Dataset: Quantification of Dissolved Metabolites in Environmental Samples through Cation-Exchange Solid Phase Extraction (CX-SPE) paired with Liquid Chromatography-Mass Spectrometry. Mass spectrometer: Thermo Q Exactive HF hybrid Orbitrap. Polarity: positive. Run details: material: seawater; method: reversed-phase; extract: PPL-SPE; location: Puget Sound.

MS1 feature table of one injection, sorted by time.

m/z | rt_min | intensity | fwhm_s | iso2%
182.581 | 6.29 | 1.3e5 | 3 | -
185.117 | 6.29 | 1.3e5 | 3 | -
235.076 | 6.29 | 1.1e5 | 3 | -
323.128 | 6.29 | 1.0e5 | 3 | -
180.097 | 6.29 | 9.0e4 | 3 | -
203.128 | 6.30 | 2.4e5 | 2 | -
162.068 | 6.30 | 1.9e5 | 3 | -
262.181 | 6.32 | 2.7e5 | 3 | -
179.143 | 6.32 | 9.2e4 | 4 | -
260.222 | 6.33 | 1.0e5 | 4 | -
187.133 | 6.34 | 1.4e5 | 3 | -
95.086 | 6.35 | 2.3e5 | 4 | -
333.170 | 6.35 | 8.0e4 | 9 | -
145.065 | 6.36 | 1.4e5 | 4 | -
157.123 | 6.36 | 7.4e4 | 7 | -
261.218 | 6.36 | 6.7e4 | 3 | -
170.154 | 6.36 | 6.6e4 | 3 | -
163.076 | 6.37 | 4.3e5 | 4 | -
198.149 | 6.37 | 4.1e5 | 3 | -
216.160 | 6.37 | 2.6e5 | 3 | -
258.207 | 6.37 | 1.4e5 | 4 | -
213.149 | 6.37 | 1.4e5 | 4 | -
117.070 | 6.37 | 8.9e4 | 4 | -
296.142 | 6.37 | 1.1e5 | 3 | -
229.144 | 6.37 | 8.9e4 | 4 | -
265.144 | 6.38 | 2.5e5 | 3 | -
243.059 | 6.38 | 8.8e4 | 3 | -
274.202 | 6.38 | 8.7e4 | 5 | -
316.212 | 6.39 | 6.7e4 | 5 | -
328.041 | 6.40 | 1.6e5 | 3 | -
188.564 | 6.40 | 3.5e5 | 5 | -
225.149 | 6.40 | 9.9e4 | 4 | -
356.072 | 6.41 | 1.3e5 | 3 | -
188.564 | 6.42 | 4.3e5 | 7 | -
174.995 | 6.45 | 7.6e4 | 267 | -
195.102 | 6.46 | 2.9e5 | 3 | -
238.159 | 6.47 | 1.1e5 | 3 | -
356.186 | 6.49 | 1.8e5 | 10 | -
356.207 | 6.49 | 8.1e4 | 4 | -
141.128 | 6.50 | 1.2e5 | 3 | -
438.084 | 6.50 | 8.3e4 | 17 | -
153.128 | 6.50 | 8.2e4 | 4 | -
169.123 | 6.51 | 1.5e5 | 5 | -
186.222 | 6.51 | 8.1e4 | 8 | -
225.183 | 6.51 | 6.8e4 | 3 | -
187.133 | 6.51 | 7.3e4 | 5 | -
151.076 | 6.52 | 1.0e5 | 6 | -
213.149 | 6.52 | 7.8e4 | 4 | -
305.208 | 6.54 | 9.4e4 | 83 | -
297.204 | 6.54 | 7.3e4 | 3 | -
257.129 | 6.54 | 1.3e5 | 3 | -
376.249 | 6.54 | 9.8e4 | 3 | -
188.564 | 6.55 | 3.6e5 | 2 | -
113.036 | 6.57 | 8.8e4 | 43 | -
124.041 | 6.57 | 1.2e5 | 13 | -
188.564 | 6.58 | 3.9e5 | 3 | -
268.170 | 6.59 | 9.8e4 | 4 | -
211.133 | 6.60 | 1.1e5 | 9 | -
209.154 | 6.61 | 1.6e5 | 4 | -
227.164 | 6.61 | 9.7e4 | 3 | -
177.055 | 6.61 | 8.4e4 | 4 | -
276.145 | 6.61 | 1.2e5 | 4 | -
272.222 | 6.61 | 8.0e4 | 3 | -
188.564 | 6.62 | 3.3e5 | 2 | -
194.154 | 6.62 | 2.0e5 | 5 | -
274.202 | 6.64 | 1.3e5 | 4 | -
229.144 | 6.65 | 1.3e5 | 4 | -
316.176 | 6.65 | 1.1e5 | 9 | -
222.532 | 6.65 | 6.4e4 | 19 | -
193.123 | 6.65 | 1.3e5 | 4 | -
344.207 | 6.65 | 8.6e4 | 9 | -
210.205 | 6.66 | 9.5e4 | 41 | -
246.170 | 6.67 | 6.6e4 | 3 | -
363.181 | 6.68 | 7.3e4 | 104 | -
200.165 | 6.68 | 6.4e4 | 9 | -
183.989 | 6.68 | 1.0e5 | 97 | -
368.265 | 6.69 | 1.3e5 | 5 | -
267.160 | 6.69 | 8.3e4 | 6 | -
373.220 | 6.70 | 1.1e5 | 6 | -
188.107 | 6.70 | 9.6e4 | 4 | -
241.144 | 6.71 | 1.1e5 | 4 | -
321.170 | 6.71 | 8.7e4 | 8 | -
225.149 | 6.72 | 1.0e5 | 8 | -
265.144 | 6.73 | 2.7e5 | 3 | -
288.217 | 6.73 | 7.1e4 | 7 | -
188.564 | 6.74 | 4.3e5 | 11 | -
124.041 | 6.74 | 1.4e5 | 21 | -
335.186 | 6.74 | 6.5e4 | 12 | -
347.186 | 6.77 | 6.9e4 | 6 | -
171.035 | 6.78 | 2.5e5 | 344 | -
299.113 | 6.79 | 2.0e5 | 3 | -
321.095 | 6.79 | 1.9e5 | 3 | -
344.171 | 6.79 | 1.8e5 | 3 | -
281.102 | 6.79 | 1.5e5 | 2 | -
189.547 | 6.79 | 1.1e5 | 2 | -
316.140 | 6.79 | 9.6e4 | 2 | -
203.122 | 6.80 | 1.2e5 | 93 | -
147.081 | 6.83 | 8.8e4 | 4 | -
188.564 | 6.84 | 3.8e5 | 5 | -
236.201 | 6.84 | 1.5e5 | 3 | -
394.202 | 6.84 | 9.1e4 | 8 | -
183.989 | 6.85 | 9.5e4 | 28 | -
179.143 | 6.86 | 3.0e5 | 3 | -
260.222 | 6.86 | 2.6e5 | 3 | -
197.154 | 6.86 | 1.9e5 | 3 | -
161.133 | 6.86 | 1.3e5 | 4 | -
135.097 | 6.86 | 1.0e5 | 2 | -
237.146 | 6.86 | 8.4e4 | 4 | -
298.181 | 6.87 | 1.3e5 | 3 | -
134.090 | 6.87 | 3.1e5 | 1 | -
195.118 | 6.87 | 1.3e5 | 3 | -
307.191 | 6.87 | 6.7e4 | 8 | -
133.084 | 6.89 | 2.3e5 | 3 | -
301.179 | 6.89 | 1.7e5 | 3 | -
137.096 | 6.90 | 1.3e5 | 3 | -
302.186 | 6.90 | 1.2e5 | 2 | -
256.191 | 6.90 | 1.2e5 | 3 | -
230.096 | 6.90 | 1.1e5 | 3 | -
299.160 | 6.90 | 1.0e5 | 2 | -
211.596 | 6.90 | 9.6e4 | 3 | -
312.196 | 6.90 | 6.7e4 | 16 | -
209.582 | 6.90 | 6.5e4 | 3 | -
165.091 | 6.90 | 3.0e5 | 3 | -
233.115 | 6.90 | 1.3e5 | 3 | -
250.609 | 6.90 | 9.3e4 | 3 | -
323.186 | 6.91 | 8.2e4 | 4 | -
188.564 | 6.93 | 4.1e5 | 5 | -
330.243 | 6.93 | 9.6e4 | 3 | -
181.123 | 6.94 | 2.9e5 | 4 | -
260.222 | 6.94 | 2.3e5 | 3 | -
215.165 | 6.94 | 8.3e4 | 2 | -
230.175 | 6.94 | 8.0e4 | 3 | -
179.143 | 6.94 | 2.7e5 | 3 | -
258.207 | 6.94 | 9.8e4 | 3 | -
199.181 | 6.95 | 1.2e5 | 6 | -
227.128 | 6.95 | 1.0e5 | 5 | -
305.175 | 6.95 | 6.8e4 | 7 | -
202.217 | 6.96 | 3.7e5 | 3 | -
194.154 | 6.96 | 2.4e5 | 5 | -
185.154 | 6.97 | 2.0e5 | 4 | -
241.144 | 6.98 | 8.1e4 | 3 | -
211.097 | 6.98 | 6.5e4 | 3 | -
286.202 | 6.99 | 7.4e4 | 4 | -
246.243 | 7.00 | 9.2e4 | 9 | -
237.149 | 7.00 | 1.4e5 | 3 | -
94.546 | 7.00 | 9.9e4 | 77 | -
111.021 | 7.02 | 3.5e5 | 218 | -
230.175 | 7.03 | 2.4e5 | 3 | -
506.003 | 7.03 | 2.0e5 | 3 | 92
235.131 | 7.03 | 2.0e5 | 3 | -
177.128 | 7.04 | 1.1e5 | 3 | -
438.084 | 7.05 | 3.2e5 | 9 | -
284.186 | 7.05 | 1.0e5 | 3 | -
261.110 | 7.05 | 1.9e5 | 3 | -
239.128 | 7.05 | 1.4e5 | 3 | -
163.076 | 7.06 | 1.5e5 | 4 | -
216.096 | 7.06 | 1.3e5 | 56 | -
327.153 | 7.07 | 1.8e5 | 3 | -
201.149 | 7.07 | 1.6e5 | 3 | -
269.111 | 7.07 | 6.5e4 | 3 | -
109.102 | 7.07 | 1.4e5 | 5 | -
149.133 | 7.07 | 1.2e5 | 3 | -
439.087 | 7.07 | 9.3e4 | 9 | -
153.081 | 7.08 | 1.9e5 | 3 | -
230.096 | 7.08 | 1.3e5 | 3 | -
183.138 | 7.08 | 1.1e5 | 3 | -
299.092 | 7.08 | 9.4e4 | 9 | -
173.594 | 7.08 | 7.4e4 | 4 | -
209.582 | 7.08 | 7.2e4 | 3 | -
161.078 | 7.08 | 7.0e4 | 3 | -
223.131 | 7.08 | 6.9e4 | 3 | -
280.147 | 7.09 | 7.6e4 | 3 | -
297.151 | 7.09 | 7.3e4 | 2 | -
299.160 | 7.09 | 6.6e4 | 3 | -
242.175 | 7.11 | 8.1e4 | 3 | -
361.144 | 7.11 | 7.6e4 | 7 | -
251.126 | 7.11 | 8.3e4 | 3 | -
229.144 | 7.12 | 3.9e5 | 3 | -
274.202 | 7.12 | 1.7e5 | 3 | -
414.192 | 7.12 | 7.3e4 | 6 | -
241.144 | 7.12 | 6.9e4 | 5 | -
159.081 | 7.15 | 2.7e5 | 3 | -
320.066 | 7.15 | 1.8e5 | 3 | -
279.040 | 7.15 | 2.2e5 | 4 | -
298.084 | 7.15 | 1.9e5 | 3 | -
201.149 | 7.17 | 4.1e5 | 3 | -
137.133 | 7.17 | 8.6e4 | 3 | -
456.275 | 7.17 | 6.6e4 | 3 | -
181.591 | 7.17 | 6.4e4 | 2 | -
223.131 | 7.17 | 1.1e5 | 3 | -
209.077 | 7.17 | 1.1e5 | 58 | -
161.078 | 7.17 | 7.6e4 | 2 | -
163.112 | 7.17 | 7.5e4 | 5 | -
199.566 | 7.18 | 9.9e4 | 32 | -
183.138 | 7.18 | 7.1e4 | 4 | -
336.160 | 7.19 | 2.8e5 | 9 | -
188.564 | 7.20 | 4.2e5 | 7 | -
305.175 | 7.20 | 1.3e5 | 3 | -
181.123 | 7.21 | 1.1e5 | 4 | -
199.133 | 7.21 | 8.9e4 | 4 | -
